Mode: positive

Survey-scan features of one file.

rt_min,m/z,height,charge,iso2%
17.06,572.451,2.3e2,-,-
17.06,568.555,1.8e2,-,-
17.06,628.533,1.7e2,-,-
17.07,614.489,2.6e2,-,-
17.07,590.534,2.4e2,-,-
17.07,600.490,1.9e2,-,-
17.07,602.537,1.9e2,-,-
17.07,526.413,1.8e2,-,-
17.07,758.192,1.7e2,1,65
17.07,702.520,1.5e2,-,-
17.07,635.583,1.4e2,-,-
17.08,524.492,2.3e2,-,-
17.08,630.558,1.8e2,-,-
17.08,496.463,1.7e2,1,-
17.08,523.472,1.5e2,-,-
17.08,640.556,1.4e2,-,-
17.09,440.349,2.8e2,-,-
17.09,482.412,2.5e2,-,-
17.09,546.477,1.7e2,-,-
17.09,556.443,1.6e2,-,-
17.10,607.562,1.6e2,-,-
17.10,512.398,1.4e2,-,-
17.11,634.591,2.2e2,-,-
17.11,532.458,1.6e2,-,-
17.12,582.567,1.9e2,-,-
17.12,454.364,1.7e2,-,-
17.12,579.531,1.6e2,-,-
17.12,526.515,1.5e2,-,-
17.12,592.554,2.7e2,-,-
17.12,551.510,1.6e2,-,-
17.12,424.356,1.6e2,-,-
17.13,484.371,3.0e2,-,-
17.13,578.540,2.7e2,-,-
17.13,596.587,1.9e2,-,-
17.13,646.597,1.8e2,-,-
17.13,542.424,1.6e2,-,-
17.14,570.450,2.3e2,-,-
17.14,700.573,1.7e2,-,-
17.15,618.566,2.2e2,-,-
17.15,634.597,2.0e2,-,-
17.15,610.595,1.7e2,-,-
17.15,628.524,1.7e2,-,-
17.15,419.307,1.6e2,-,-
17.15,660.611,1.6e2,-,-
17.15,556.436,1.5e2,-,-
17.16,594.567,2.5e2,-,-
17.16,396.325,1.8e2,-,-
17.16,529.410,1.7e2,-,-
17.16,540.519,1.7e2,-,-
17.16,658.494,1.5e2,-,-
17.16,441.350,1.5e2,-,-
17.17,604.551,2.4e2,1,-
17.17,656.543,1.8e2,-,-
17.17,590.538,2.5e2,-,-
17.17,494.445,1.9e2,-,-
17.17,588.520,1.8e2,-,-
17.17,573.454,1.7e2,-,-
17.17,593.553,1.5e2,-,-
17.17,684.567,1.4e2,-,-
17.18,454.379,2.2e2,-,-
17.18,586.483,1.9e2,-,-
17.19,580.552,2.6e2,-,-
17.19,614.491,2.5e2,-,-
17.19,560.492,2.0e2,-,-
17.19,642.547,1.5e2,-,-
17.19,549.490,1.5e2,-,-
17.19,609.584,1.4e2,-,-
17.19,537.493,1.4e2,-,-
17.20,419.312,1.7e2,-,-
17.20,507.439,1.4e2,-,-
17.21,763.489,5.4e2,-,-
17.21,663.438,3.1e2,1,22
17.21,528.401,2.8e2,-,-
17.21,765.521,2.4e2,-,-
17.21,607.562,1.6e2,-,-
17.21,551.501,1.6e2,-,-
17.22,764.507,5.5e2,-,-
17.22,750.496,2.8e2,1,28
17.22,440.351,2.7e2,-,-
17.22,694.480,2.4e2,1,-
17.22,565.518,1.6e2,-,-
17.23,564.523,2.7e2,-,-
17.23,563.502,1.6e2,-,-
17.23,552.522,2.7e2,-,-
17.23,566.543,2.5e2,-,-
17.23,534.478,2.2e2,-,-
17.23,648.610,1.9e2,-,-
17.23,438.375,1.7e2,-,-
17.23,532.462,1.7e2,-,-
17.24,538.511,2.3e2,-,-
17.24,621.581,1.4e2,-,-
17.26,419.309,1.8e2,-,-
17.26,452.395,1.5e2,-,-
17.26,554.541,1.5e2,-,-
17.27,615.493,1.7e2,-,-
17.28,608.580,2.5e2,-,-
17.28,648.605,1.7e2,-,-
17.28,571.447,1.6e2,-,-
17.28,656.549,1.8e2,1,-
17.28,628.534,1.7e2,-,-
17.28,662.622,1.6e2,1,-
17.28,419.315,1.6e2,-,-
17.29,454.359,1.9e2,-,-
17.29,616.552,1.7e2,-,-
17.30,606.567,2.6e2,-,-
17.30,698.192,1.9e2,1,56
17.30,556.439,1.7e2,-,-
17.30,452.400,1.4e2,-,-
17.31,684.178,6.4e2,1,54
17.31,685.178,4.4e2,-,-
17.31,596.578,2.0e2,-,-
17.31,602.534,1.9e2,-,-
17.31,698.197,1.8e2,-,-
17.31,480.429,1.7e2,-,-
17.31,526.515,1.4e2,1,-
17.31,624.609,1.4e2,-,-
17.31,424.360,1.4e2,-,-
17.32,646.589,1.8e2,-,-
17.33,535.469,1.5e2,-,-
17.34,441.350,1.4e2,-,-
17.35,586.477,1.8e2,-,-
17.35,565.516,1.5e2,-,-
17.36,572.450,2.5e2,-,-
17.36,538.508,2.5e2,-,-
17.36,702.520,1.7e2,-,-
17.37,440.347,2.2e2,-,-
17.37,521.457,1.5e2,-,-
17.37,485.371,1.4e2,-,-
17.39,468.395,1.9e2,-,-
17.39,596.580,1.9e2,-,-
17.39,560.484,1.6e2,-,-
17.39,628.523,1.6e2,-,-
17.39,529.412,1.5e2,-,-
17.39,860.633,1.5e2,1,-
17.39,509.457,1.4e2,-,-
17.39,632.579,2.2e2,-,-
17.39,714.598,1.4e2,-,-
17.40,650.624,1.6e2,-,-
17.40,615.502,1.5e2,-,-
17.40,644.575,1.5e2,-,-
17.40,438.372,1.5e2,-,-
17.41,610.596,1.8e2,-,-
17.41,656.556,1.6e2,-,-
17.41,547.470,1.5e2,-,-
17.41,577.518,1.5e2,-,-
17.41,492.430,1.4e2,-,-
17.42,816.607,2.1e2,1,-
17.42,510.478,1.9e2,-,-
17.42,532.458,1.5e2,-,-
17.43,620.581,2.6e2,-,-
17.44,441.350,1.5e2,-,-
17.45,728.563,3.1e2,1,-
17.45,614.495,2.5e2,-,-
17.45,622.594,2.2e2,1,-
17.45,644.584,1.5e2,-,-
17.45,466.415,1.4e2,-,-
17.46,484.371,3.0e2,-,-
17.46,634.594,2.2e2,-,-
17.46,650.612,1.8e2,-,-
17.46,563.494,1.6e2,-,-
17.46,793.528,1.6e2,-,-
17.46,797.489,1.5e2,1,-
17.47,684.542,3.5e2,1,-
17.48,496.456,1.6e2,-,-
17.48,601.494,1.6e2,-,-
17.49,640.524,2.9e2,1,-
17.50,615.506,1.6e2,-,-
17.50,572.450,2.5e2,-,-
17.50,524.492,2.4e2,-,-
17.50,482.421,2.1e2,-,-
17.50,642.541,1.7e2,-,-
17.50,521.461,1.5e2,-,-
17.50,605.555,1.4e2,-,-
17.51,550.509,2.6e2,-,-
17.51,582.571,1.8e2,-,-
17.51,603.523,1.4e2,-,-
17.52,596.488,2.7e2,-,-
17.52,601.479,1.8e2,-,-
17.53,594.566,2.6e2,-,-
17.53,590.539,2.1e2,-,-
17.53,468.401,1.8e2,-,-
17.53,699.570,1.7e2,-,-
17.53,607.568,1.5e2,-,-
17.54,552.497,3.6e2,-,-
17.54,630.564,1.7e2,-,-
17.54,518.445,1.6e2,-,-
17.54,492.432,1.5e2,-,-
17.55,522.472,2.4e2,-,-
17.55,513.402,1.5e2,-,-
17.55,658.496,1.4e2,-,-
17.56,508.461,2.6e2,-,-
17.56,464.402,1.5e2,-,-
17.56,579.532,1.5e2,-,-
17.56,570.453,2.2e2,-,-
17.56,593.545,1.7e2,-,-
17.56,480.434,1.7e2,-,-
17.56,596.585,1.7e2,1,-
17.56,650.622,1.6e2,-,-
17.56,529.414,1.5e2,-,-
17.56,540.527,1.5e2,-,-
17.56,509.452,1.5e2,-,-
17.56,674.618,1.5e2,-,-
17.56,464.408,1.5e2,-,-
17.57,482.417,2.1e2,-,-
17.57,622.600,2.0e2,-,-
17.57,454.370,2.0e2,-,-
17.57,610.592,1.6e2,-,-
17.57,551.504,1.6e2,-,-
17.57,523.467,1.5e2,-,-
17.58,484.373,2.4e2,-,-
17.59,102.127,2.3e2,-,-
17.59,554.537,1.6e2,-,-
17.59,612.511,1.4e2,-,-
17.60,636.608,2.0e2,-,-
17.61,552.518,2.5e2,1,-
17.61,513.411,1.5e2,-,-
17.61,644.579,1.4e2,1,-
17.62,401.276,2.5e2,1,-
17.62,445.307,2.3e2,-,-
17.62,357.252,2.1e2,1,-
17.62,640.539,1.5e2,-,-
17.63,566.538,2.3e2,-,-
17.63,445.300,2.1e2,-,-
17.63,616.546,1.8e2,-,-
17.67,468.397,1.6e2,-,-
17.67,610.596,1.7e2,-,-
17.67,563.503,1.5e2,-,-
17.68,699.526,2.5e2,-,-
17.68,519.439,1.4e2,-,-
17.68,485.371,1.4e2,-,-
17.69,594.568,2.3e2,-,-
17.69,546.474,1.7e2,-,-
17.69,523.471,1.5e2,-,-
17.69,478.419,1.4e2,-,-
17.70,648.612,1.9e2,-,-
17.70,574.509,1.7e2,-,-
17.70,615.505,1.6e2,-,-
17.70,642.554,1.5e2,-,-
17.70,670.573,1.4e2,-,-
17.71,578.538,2.6e2,-,-
17.71,538.510,2.4e2,-,-
17.71,574.504,2.0e2,-,-
17.71,586.477,2.0e2,-,-
17.71,517.420,1.4e2,-,-
17.72,600.498,1.9e2,-,-
17.72,506.447,1.7e2,-,-
17.72,532.461,1.6e2,-,-
17.72,522.477,2.4e2,-,-
17.72,622.594,2.0e2,-,-
17.72,579.518,1.9e2,-,-
17.72,510.480,1.7e2,-,-
17.72,582.572,1.6e2,-,-
17.72,571.456,1.5e2,-,-
17.72,518.445,1.5e2,-,-
17.73,454.373,2.4e2,-,-
17.73,562.507,2.4e2,-,-
17.73,604.549,2.2e2,1,-
17.73,498.386,1.8e2,-,-
17.73,556.440,1.6e2,-,-
17.73,523.475,1.6e2,-,-
17.73,650.628,1.5e2,-,-
17.73,621.582,1.5e2,-,-
17.73,664.635,1.5e2,1,-
17.73,533.450,1.4e2,-,-
17.74,552.525,2.6e2,-,-
17.74,590.535,2.4e2,-,-
17.74,572.452,2.3e2,-,-
17.74,410.341,2.1e2,-,-
17.74,445.311,1.7e2,-,-
17.74,542.422,1.7e2,-,-
17.74,603.528,1.4e2,-,-
17.75,602.532,2.0e2,-,-
17.75,468.402,1.9e2,-,-
17.75,520.463,1.8e2,-,-
17.75,628.532,1.7e2,-,-
17.75,646.595,1.7e2,-,-
17.75,624.608,1.6e2,-,-
17.75,452.395,1.6e2,-,-
17.75,660.606,1.5e2,-,-
17.75,465.397,1.5e2,-,-
17.75,585.470,1.4e2,-,-
17.76,576.522,2.5e2,1,-
17.76,528.398,2.4e2,-,-
17.76,548.492,2.4e2,-,-
17.76,529.410,1.9e2,-,-
17.76,573.456,1.9e2,-,-
17.76,656.545,1.7e2,-,-
17.76,535.475,1.7e2,-,-
17.76,684.571,1.6e2,-,-
17.76,549.489,1.6e2,-,-
17.76,662.620,1.5e2,1,-
17.76,565.525,1.5e2,-,-
17.76,493.429,1.5e2,-,-
17.76,658.498,1.5e2,-,-
17.77,536.494,2.4e2,-,-
17.77,636.606,1.9e2,-,-
17.77,507.440,1.6e2,-,-
17.77,492.432,1.5e2,-,-
17.77,505.425,1.4e2,-,-
17.78,484.372,2.6e2,-,-
17.78,607.558,1.5e2,-,-
17.78,563.499,1.6e2,-,-
17.78,424.358,1.6e2,-,-
17.78,366.310,1.5e2,-,-
17.78,542.417,1.4e2,-,-
17.79,486.805,2.2e2,-,-
17.79,573.469,1.6e2,-,-
17.79,547.465,1.5e2,-,-
17.80,144.978,6.3e2,-,-
17.80,146.979,3.9e2,-,-
17.80,103.956,2.9e2,-,-
17.80,527.832,2.4e2,-,-
17.81,449.777,1.1e3,-,-
17.81,491.803,9.0e2,-,-
17.81,467.786,8.2e2,-,-
17.81,488.806,7.4e2,-,-
17.81,494.794,7.1e2,-,-
17.81,486.809,5.1e2,1,-
17.82,490.802,7.0e2,-,-
17.82,190.977,6.9e2,-,-
17.82,102.507,6.8e2,-,-
17.82,192.976,4.1e2,-,-
17.82,103.507,3.9e2,-,-
17.82,194.976,3.2e2,-,-
17.82,104.506,2.9e2,-,-
17.82,171.986,2.5e2,-,-
17.82,109.962,2.0e2,-,-
17.82,114.017,1.4e2,-,-
17.83,139.924,5.1e2,-,-
17.83,180.952,3.4e2,-,-
17.83,141.922,4.5e2,1,72
17.83,223.986,3.1e2,1,-
17.83,145.925,1.5e2,-,-
17.84,144.981,3.4e2,-,-
17.84,133.929,2.0e2,-,-
17.84,146.981,1.9e2,-,-
17.84,284.830,1.5e2,-,-
17.86,158.004,1.5e2,-,-
17.87,241.880,1.5e2,1,-
17.89,182.980,6.2e2,-,-
17.89,303.878,1.5e2,-,-
17.89,110.017,4.7e2,-,-
17.90,151.952,1.9e2,-,-
17.91,158.958,7.1e2,-,-
17.91,128.951,2.6e2,-,-
17.91,295.879,1.9e2,-,-
17.92,154.988,4.6e2,-,-
17.92,295.873,1.9e2,-,-
17.92,299.888,1.7e2,-,-
17.94,159.968,1.7e2,-,-
17.96,141.953,9.8e2,-,-
17.96,130.966,3.8e2,1,-
17.97,258.880,3.8e2,-,-
17.97,111.976,2.2e2,-,-
17.98,142.963,1.6e2,-,-
17.99,139.965,1.6e2,-,-
18.02,113.958,8.5e2,-,-
18.02,287.882,4.5e2,-,-
18.02,363.781,1.6e2,-,-
18.05,246.859,3.1e2,-,-
